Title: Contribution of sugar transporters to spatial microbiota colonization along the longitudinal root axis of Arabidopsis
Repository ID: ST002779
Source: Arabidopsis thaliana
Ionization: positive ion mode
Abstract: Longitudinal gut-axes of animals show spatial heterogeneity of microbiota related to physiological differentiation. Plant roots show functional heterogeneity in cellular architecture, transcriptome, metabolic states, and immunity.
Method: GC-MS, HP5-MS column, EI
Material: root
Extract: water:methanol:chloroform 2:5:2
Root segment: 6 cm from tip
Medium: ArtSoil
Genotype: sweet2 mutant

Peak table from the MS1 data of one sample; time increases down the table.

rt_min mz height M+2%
13.31 257.1 1.3e3 -
13.34 217.1 5.9e3 -
13.35 218.0 1.6e3 -
13.37 271.1 2.1e3 -
13.38 295.0 2.3e3 -
13.40 305.1 1.6e3 -
13.41 66.9 1.9e3 -
13.41 205.1 8.8e3 -
13.42 217.1 7.3e3 12
13.42 394.1 2.6e3 -
13.42 333.1 1.9e3 -
13.42 319.1 1.7e3 -
13.42 189.0 2.0e3 -
13.42 161.1 4.1e3 -
13.42 145.0 1.3e3 -
13.43 116.0 8.5e3 -
13.43 88.0 1.4e3 -
13.43 267.0 1.3e3 -
13.43 345.1 1.9e3 -
13.48 259.1 7.1e3 15
13.48 349.2 6.2e3 17
13.48 187.0 1.6e3 -
13.49 231.1 4.3e3 -
13.51 171.0 8.9e3 -
13.51 243.1 8.0e3 -
13.51 186.1 3.6e3 -
13.51 172.0 2.2e3 -
13.51 222.0 1.3e3 -
13.51 512.2 1.3e3 24
13.51 335.1 4.2e3 8
13.51 511.2 2.2e3 -
13.51 421.1 1.3e3 -
13.52 307.1 8.8e3 15
13.52 319.1 8.5e3 17
13.52 189.0 7.5e3 -
13.52 334.1 7.5e3 -
13.52 393.1 3.3e3 -
13.52 322.1 2.7e3 17
13.52 277.1 2.4e3 -
13.52 190.0 2.3e3 -
